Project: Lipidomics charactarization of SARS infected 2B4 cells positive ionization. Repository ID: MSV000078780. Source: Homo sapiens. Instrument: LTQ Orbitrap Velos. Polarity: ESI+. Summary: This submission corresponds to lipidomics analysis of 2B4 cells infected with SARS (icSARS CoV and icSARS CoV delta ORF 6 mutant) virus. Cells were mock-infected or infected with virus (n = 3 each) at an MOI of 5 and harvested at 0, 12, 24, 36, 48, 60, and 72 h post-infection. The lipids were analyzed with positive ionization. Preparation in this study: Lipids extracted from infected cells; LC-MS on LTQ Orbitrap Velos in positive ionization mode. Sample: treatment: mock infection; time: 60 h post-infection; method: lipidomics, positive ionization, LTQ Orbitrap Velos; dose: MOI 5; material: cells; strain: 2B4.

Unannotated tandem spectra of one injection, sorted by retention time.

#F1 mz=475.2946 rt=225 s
338.924 : 66
363.212 : 178
389.775 : 47
415.158 : 49
416.305 : 185
419.220 : 999
453.786 : 56
457.201 : 162
458.293 : 102
466.333 : 61

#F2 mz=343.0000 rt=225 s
91.057 : 572
93.054 : 142
110.031 : 95
145.120 : 103
151.200 : 89
173.066 : 102
177.879 : 91
240.232 : 543
295.921 : 96
313.003 : 246
325.031 : 99
325.093 : 235
325.216 : 341
325.985 : 855
326.953 : 357
326.986 : 999
327.920 : 93

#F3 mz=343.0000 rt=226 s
231.035 : 66
240.266 : 226
243.068 : 190
269.144 : 31
282.355 : 41
297.169 : 42
298.181 : 35
299.304 : 35
307.259 : 44
313.096 : 114
315.216 : 31
324.213 : 105
325.201 : 474
326.876 : 999
327.863 : 63
333.924 : 35

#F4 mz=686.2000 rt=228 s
341.012 : 77
341.995 : 105
343.008 : 125
355.109 : 112
356.062 : 82
357.081 : 200
429.045 : 512
430.139 : 290
431.058 : 999
431.785 : 42
619.348 : 33
653.073 : 33
668.316 : 93
669.197 : 84

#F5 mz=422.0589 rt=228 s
128.952 : 81
130.885 : 61
142.991 : 64
162.935 : 64
177.122 : 67
225.271 : 61
226.845 : 70
232.023 : 67
338.421 : 62
344.974 : 824
346.953 : 885
368.024 : 70
370.984 : 89
386.037 : 999
403.962 : 203
404.047 : 297
422.058 : 69

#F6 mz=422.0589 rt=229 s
378.270 : 37
386.030 : 147
403.994 : 999
405.229 : 71
413.046 : 190
413.723 : 57

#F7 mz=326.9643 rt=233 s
98.984 : 90
133.085 : 999
177.112 : 174
283.174 : 39
326.961 : 289

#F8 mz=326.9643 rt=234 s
89.071 : 276
133.036 : 999
177.069 : 605
221.073 : 405
239.095 : 278
250.964 : 117
265.122 : 95
283.110 : 212
309.143 : 267

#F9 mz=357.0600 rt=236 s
91.057 : 165
108.044 : 93
128.954 : 40
189.048 : 40
268.996 : 35
270.974 : 84
285.008 : 243
286.008 : 155
287.005 : 999
341.035 : 35
357.065 : 797

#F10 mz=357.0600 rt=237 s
115.022 : 75
185.141 : 59
245.107 : 145
265.250 : 67
266.979 : 217
268.105 : 110
269.016 : 412
282.276 : 73
283.263 : 85
287.037 : 63
293.346 : 65
297.258 : 89
301.364 : 72
313.209 : 136
319.087 : 59
321.146 : 97
338.188 : 77
339.169 : 999
340.155 : 251
341.090 : 106
348.012 : 164
348.773 : 477

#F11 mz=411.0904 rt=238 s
133.088 : 81
243.142 : 156
274.850 : 939
297.255 : 68
305.211 : 112
335.128 : 77
340.337 : 112
349.247 : 78
350.428 : 139
351.135 : 76
352.685 : 85
355.219 : 91
367.188 : 79
369.090 : 422
375.220 : 102
382.185 : 96
393.214 : 999
394.201 : 435
395.165 : 66
398.846 : 134
401.940 : 181
402.923 : 135

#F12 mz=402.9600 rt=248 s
237.130 : 39
257.236 : 40
259.242 : 36
266.968 : 50
283.261 : 213
287.947 : 51
301.208 : 44
313.279 : 39
343.128 : 45
347.021 : 46
356.105 : 40
357.269 : 75
359.234 : 42
367.374 : 40
368.232 : 56
373.023 : 130
384.267 : 145
385.166 : 999
386.145 : 856
386.994 : 167
387.928 : 419
394.251 : 157

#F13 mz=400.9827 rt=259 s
201.133 : 58
213.150 : 66
283.258 : 105
299.155 : 234
300.081 : 273
301.203 : 145
311.275 : 85
322.864 : 61
327.082 : 69
337.249 : 65
341.113 : 302
357.204 : 100
365.191 : 103
371.069 : 737
373.236 : 84
382.311 : 183
383.256 : 999
384.206 : 559
385.076 : 60
386.004 : 261
393.343 : 64
396.391 : 114

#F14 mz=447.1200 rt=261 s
174.886 : 102
343.016 : 52
417.199 : 56
429.218 : 118
430.280 : 134
431.071 : 999

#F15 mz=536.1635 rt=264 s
149.044 : 428
167.055 : 150
221.083 : 110
223.063 : 89
239.094 : 62
281.050 : 642
299.060 : 999
341.016 : 75
344.975 : 264
359.027 : 153
415.034 : 346

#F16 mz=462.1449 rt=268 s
432.275 : 57
444.186 : 223
445.120 : 999
453.096 : 55

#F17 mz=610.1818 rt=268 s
91.057 : 35
149.044 : 123
167.055 : 38
221.083 : 247
239.094 : 153
281.050 : 122
285.008 : 321
299.060 : 219
344.975 : 63
355.068 : 999
400.983 : 106
415.035 : 73
418.993 : 81

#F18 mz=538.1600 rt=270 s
149.044 : 722
150.043 : 92
151.041 : 151
167.055 : 229
221.083 : 145
223.064 : 119
281.050 : 558
282.050 : 226
283.047 : 643
299.060 : 909
300.061 : 439
301.057 : 999
344.974 : 124
345.975 : 113
346.972 : 324
359.029 : 103
361.024 : 186
416.035 : 88
417.033 : 588
460.948 : 112
521.915 : 232
522.913 : 134

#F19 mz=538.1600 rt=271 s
281.009 : 77
281.989 : 48
282.974 : 114
505.068 : 377
519.509 : 32
520.305 : 142
521.093 : 999

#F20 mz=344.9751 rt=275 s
273.223 : 32
313.217 : 37
326.222 : 90
327.104 : 999
328.173 : 638
328.948 : 165
335.920 : 31

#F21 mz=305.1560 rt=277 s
117.131 : 9
122.081 : 36
144.126 : 7
151.073 : 8
154.830 : 9
184.952 : 8
256.263 : 49
257.267 : 15
277.224 : 8
305.156 : 999

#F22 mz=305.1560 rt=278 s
122.088 : 56
174.012 : 32
181.166 : 46
186.191 : 37
205.075 : 38
207.052 : 40
235.122 : 35
249.163 : 62
256.228 : 61
259.165 : 170
269.283 : 78
277.229 : 155
287.070 : 999
296.710 : 51

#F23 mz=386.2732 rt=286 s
131.071 : 44
133.085 : 201
147.101 : 35
147.929 : 34
156.137 : 100
162.161 : 35
164.920 : 999
195.853 : 30
255.859 : 30
261.970 : 45
330.895 : 30
341.090 : 55
344.975 : 310
346.954 : 58
379.264 : 38

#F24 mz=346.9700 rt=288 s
108.044 : 999
109.047 : 47
113.907 : 37
139.072 : 75
151.071 : 70
182.069 : 35
209.151 : 41
219.138 : 32
221.150 : 56
239.081 : 50
254.044 : 51
269.978 : 118
297.310 : 31
311.041 : 108
329.050 : 527

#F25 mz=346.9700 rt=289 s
108.060 : 69
209.105 : 92
221.126 : 174
273.146 : 31
283.212 : 33
287.149 : 51
301.242 : 35
311.142 : 32
317.136 : 69
328.264 : 88
329.088 : 999
330.226 : 79
338.289 : 157

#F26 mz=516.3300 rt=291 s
323.055 : 54
366.843 : 62
379.886 : 185
410.460 : 47
430.693 : 130
451.842 : 56
454.360 : 51
456.336 : 62
459.041 : 51
463.165 : 132
472.299 : 119
473.252 : 79
480.118 : 71
481.325 : 270
486.264 : 133
493.768 : 58
498.182 : 797
499.311 : 999
500.230 : 69
507.148 : 92
507.985 : 147
509.189 : 61

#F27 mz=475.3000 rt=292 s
363.142 : 142
415.269 : 34
416.182 : 36
419.197 : 999
445.164 : 54
457.217 : 183
458.202 : 111
466.073 : 43

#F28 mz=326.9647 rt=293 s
98.984 : 138
133.049 : 42
133.085 : 726
134.089 : 39
168.006 : 42
174.991 : 32
177.112 : 106
221.101 : 58
221.137 : 44
308.061 : 30
309.151 : 24
326.962 : 999

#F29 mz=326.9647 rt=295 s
133.028 : 724
174.946 : 82
177.118 : 446
221.068 : 457
239.095 : 146
250.944 : 778
265.166 : 51
281.105 : 35
283.120 : 146
297.114 : 32
308.249 : 92
309.130 : 999
310.109 : 161
318.207 : 64

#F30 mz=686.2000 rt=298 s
295.120 : 34
341.027 : 67
342.006 : 58
343.034 : 140
355.095 : 88
356.077 : 73
357.113 : 135
429.070 : 474
430.091 : 399
431.069 : 999
446.873 : 63
626.268 : 34
642.416 : 43
644.187 : 38
650.387 : 60
668.339 : 108
669.386 : 55
674.382 : 42

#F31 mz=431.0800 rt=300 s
158.900 : 159
208.959 : 84
311.318 : 34
318.899 : 440
320.896 : 999
341.005 : 105
342.072 : 81
342.991 : 564
361.121 : 42
401.258 : 53
413.189 : 259
414.276 : 130
422.100 : 61

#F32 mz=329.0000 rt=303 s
133.079 : 54
134.052 : 47
151.186 : 44
174.969 : 104
177.112 : 95
178.064 : 49
215.152 : 32
222.050 : 43
229.161 : 53
241.233 : 38
250.967 : 497
252.945 : 999
255.255 : 30
267.186 : 31
269.223 : 37
283.190 : 53
285.260 : 39
293.128 : 45
301.284 : 38
310.081 : 62
311.170 : 698
312.216 : 184

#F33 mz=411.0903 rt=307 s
213.083 : 37
274.842 : 49
295.981 : 182
296.974 : 595
323.835 : 35
367.204 : 58
369.155 : 150
370.073 : 84
370.715 : 999
375.213 : 37
383.753 : 97
388.822 : 167
393.184 : 302
394.018 : 100
398.741 : 77
402.019 : 44

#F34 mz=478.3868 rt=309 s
267.141 : 48
337.239 : 57
364.102 : 70
364.974 : 38
370.848 : 52
380.003 : 39
392.155 : 42
401.973 : 40
417.790 : 105
420.062 : 69
434.082 : 94
436.992 : 63
443.177 : 222
448.186 : 341
449.093 : 43
460.136 : 739
461.147 : 999
461.999 : 45
466.917 : 34
469.483 : 269
470.263 : 57
472.845 : 52

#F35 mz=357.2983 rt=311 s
91.057 : 131
165.088 : 130
183.887 : 68
185.882 : 169
187.879 : 110
195.098 : 340
203.893 : 110
205.888 : 500
223.899 : 92
264.892 : 155
265.176 : 72
279.868 : 53
281.864 : 170
282.904 : 110
285.008 : 236
286.009 : 155
287.005 : 884
297.879 : 111
299.874 : 999
310.783 : 71
317.885 : 263
337.093 : 59

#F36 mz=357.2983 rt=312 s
195.075 : 129
243.103 : 174
245.186 : 111
263.094 : 191
263.876 : 449
265.141 : 115
267.000 : 209
269.049 : 566
287.099 : 144
295.028 : 199
297.076 : 303
311.096 : 124
316.000 : 155
317.006 : 121
321.108 : 209
325.114 : 104
327.121 : 120
337.053 : 593
339.108 : 999
340.080 : 726
340.883 : 667
348.888 : 238

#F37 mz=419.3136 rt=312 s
136.919 : 178
230.906 : 628
248.916 : 999
266.927 : 547
284.937 : 37
324.892 : 44
342.903 : 220
360.913 : 322
378.923 : 42
396.858 : 53

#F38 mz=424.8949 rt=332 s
158.900 : 999
311.074 : 66
330.842 : 88
383.840 : 65
388.997 : 45
406.080 : 133
407.082 : 216
408.103 : 40
416.167 : 35

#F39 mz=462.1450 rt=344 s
348.026 : 51
367.898 : 310
369.013 : 53
385.899 : 44
402.259 : 30
402.922 : 57
419.897 : 40
420.862 : 239
427.234 : 76
439.043 : 54
444.016 : 271
445.066 : 999
453.121 : 61

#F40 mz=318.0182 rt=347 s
106.086 : 586
151.072 : 999
195.172 : 242
300.253 : 936

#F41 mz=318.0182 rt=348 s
150.970 : 73
199.057 : 85
203.945 : 48
213.168 : 35
236.198 : 37
255.197 : 31
258.039 : 60
270.178 : 42
274.144 : 38
277.024 : 47
295.879 : 41
299.232 : 95
300.177 : 999
301.134 : 336
309.006 : 50

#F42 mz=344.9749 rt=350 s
230.965 : 31
250.919 : 116
275.186 : 43
285.184 : 49
288.289 : 45
299.219 : 42
303.772 : 44
326.242 : 203
327.107 : 999
328.081 : 223
328.919 : 169

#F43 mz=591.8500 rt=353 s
573.431 : 53
574.768 : 999
575.476 : 100

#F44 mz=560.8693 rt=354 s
158.887 : 999
424.884 : 146
446.986 : 335
449.082 : 92
466.878 : 145
473.203 : 51
498.727 : 63
501.195 : 124
517.237 : 180
519.792 : 200
525.294 : 201
526.224 : 99
531.282 : 293
533.141 : 51
534.509 : 50
542.302 : 196
543.248 : 978
544.062 : 440
549.209 : 60
551.556 : 185
552.220 : 125
552.881 : 220

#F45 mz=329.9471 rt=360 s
163.102 : 32
216.031 : 30
225.091 : 36
252.066 : 39
253.050 : 35
254.032 : 62
256.194 : 38
288.901 : 487
311.204 : 324
312.070 : 999
313.006 : 192
320.256 : 42
321.202 : 122

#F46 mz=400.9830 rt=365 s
213.099 : 53
283.241 : 66
287.099 : 131
299.211 : 88
300.129 : 213
301.131 : 120
306.948 : 176
311.300 : 69
327.115 : 118
328.393 : 69
341.234 : 64
355.169 : 112
357.182 : 88
359.914 : 191
365.277 : 75
371.138 : 285
378.159 : 54
383.198 : 999
384.141 : 383
385.918 : 131
391.882 : 135
392.732 : 242

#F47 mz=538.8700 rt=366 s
280.995 : 73
281.983 : 52
282.997 : 117
284.090 : 32
425.047 : 54
444.924 : 54
477.940 : 31
478.922 : 91
496.764 : 56
497.817 : 581
505.037 : 296
506.095 : 179
515.776 : 97
520.107 : 204
521.116 : 999
522.077 : 520
522.792 : 32
529.833 : 40

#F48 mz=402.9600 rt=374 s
265.106 : 95
279.212 : 60
283.247 : 243
288.926 : 316
296.277 : 74
301.064 : 79
308.870 : 485
327.049 : 122
343.087 : 113
357.130 : 70
359.209 : 114
362.031 : 134
367.340 : 144
373.013 : 138
373.914 : 75
384.228 : 195
385.168 : 999
386.065 : 512
386.952 : 192
387.982 : 352
394.045 : 145
394.777 : 72

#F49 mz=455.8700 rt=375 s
342.127 : 33
361.946 : 138
395.234 : 69
402.972 : 33
412.210 : 33
414.857 : 41
425.193 : 114
426.157 : 37
437.209 : 71
438.743 : 999
439.968 : 36
447.361 : 30

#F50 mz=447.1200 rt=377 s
119.115 : 39
158.894 : 47
333.101 : 60
343.009 : 39
352.891 : 43
359.130 : 36
403.247 : 40
405.811 : 154
417.151 : 52
428.037 : 35
429.181 : 260
430.132 : 153
431.069 : 999
438.064 : 46
438.802 : 37

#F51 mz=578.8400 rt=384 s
158.952 : 639
355.072 : 62
465.163 : 193
522.153 : 75
533.012 : 71
534.102 : 129
535.290 : 175
537.953 : 160
541.066 : 65
542.515 : 85
543.307 : 158
544.203 : 94
546.932 : 101
548.097 : 77
549.290 : 217
560.528 : 706
561.344 : 999
562.165 : 276
563.123 : 110
564.491 : 77
569.999 : 288
571.006 : 85

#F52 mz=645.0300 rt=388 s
465.268 : 37
530.934 : 147
531.923 : 53
571.105 : 33
601.210 : 32
605.027 : 34
613.929 : 37
626.466 : 98
627.821 : 999
628.743 : 113
635.724 : 35
636.507 : 51

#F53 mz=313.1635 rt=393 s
195.097 : 999
225.107 : 31
237.138 : 32
255.128 : 174
271.160 : 41
295.050 : 387

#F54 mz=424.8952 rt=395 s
158.916 : 999
311.017 : 96
330.782 : 92
379.174 : 31
383.734 : 85
389.227 : 41
395.144 : 32
397.035 : 31
406.201 : 174
407.128 : 317
407.992 : 61
416.326 : 43

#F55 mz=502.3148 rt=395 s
98.867 : 340
119.085 : 356
121.028 : 782
124.843 : 353
131.936 : 317
133.064 : 924
133.085 : 729
141.014 : 346
158.963 : 999
166.981 : 320
185.795 : 311
352.798 : 304
366.875 : 399
385.884 : 629
409.106 : 774
409.852 : 477
485.113 : 436

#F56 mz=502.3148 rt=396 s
281.071 : 49
361.250 : 293
388.095 : 79
388.957 : 45
407.726 : 111
408.852 : 39
415.038 : 80
442.085 : 76
443.199 : 37
458.205 : 42
459.219 : 73
460.788 : 538
461.820 : 417
467.226 : 57
472.268 : 59
478.995 : 68
479.876 : 50
484.196 : 415
485.187 : 999
485.979 : 107
493.547 : 153
494.256 : 46

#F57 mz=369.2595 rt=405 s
165.035 : 216
195.061 : 236
209.052 : 267
241.062 : 90
247.129 : 92
255.105 : 880
255.985 : 40
275.153 : 56
277.142 : 79
281.116 : 95
293.139 : 32
299.139 : 999
309.081 : 55
323.184 : 96
327.081 : 112
328.086 : 49
333.088 : 39
351.134 : 349
352.111 : 83

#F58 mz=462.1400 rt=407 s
347.877 : 32
361.223 : 38
367.902 : 93
402.200 : 54
420.864 : 175
426.172 : 37
427.164 : 283
432.184 : 41
444.184 : 521
445.096 : 999
453.245 : 96
453.930 : 60

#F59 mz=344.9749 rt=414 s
173.056 : 30
250.899 : 37
289.158 : 35
299.199 : 32
309.172 : 36
313.249 : 43
326.102 : 171
327.096 : 999
328.195 : 257
328.992 : 119
336.354 : 32

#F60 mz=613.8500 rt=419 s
355.126 : 54
355.988 : 101
357.009 : 177
358.020 : 128
358.996 : 51
499.208 : 67
500.080 : 50
570.221 : 34
572.813 : 999
577.362 : 33
578.152 : 30
590.817 : 192
595.419 : 190
596.159 : 500
597.026 : 229
605.324 : 54

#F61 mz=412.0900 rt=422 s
261.214 : 66
279.199 : 65
298.022 : 134
323.203 : 400
329.958 : 304
337.225 : 108
356.225 : 64
358.818 : 59
366.310 : 68
368.154 : 123
370.126 : 118
371.013 : 84
375.835 : 126
377.203 : 108
384.313 : 62
389.903 : 97
393.321 : 223
394.224 : 999
395.149 : 990
396.111 : 87
402.961 : 268
403.828 : 272

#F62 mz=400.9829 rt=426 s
195.043 : 78
213.075 : 70
227.132 : 92
287.099 : 132
299.185 : 125
300.179 : 87
301.286 : 108
311.343 : 91
327.147 : 94
331.149 : 104
340.867 : 163
354.234 : 81
355.198 : 172
360.025 : 123
365.274 : 156
371.242 : 284
382.203 : 165
383.187 : 999
384.273 : 240
385.877 : 250
391.774 : 92
392.814 : 101

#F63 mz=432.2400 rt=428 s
208.964 : 50
280.169 : 42
318.128 : 55
319.051 : 125
319.900 : 68
320.887 : 782
321.871 : 150
322.887 : 527
339.092 : 63
341.988 : 51
343.039 : 83
343.981 : 224
386.269 : 48
388.257 : 63
391.045 : 36
397.224 : 134
401.249 : 44
402.188 : 140
414.095 : 557
415.171 : 999
416.234 : 59
423.495 : 116
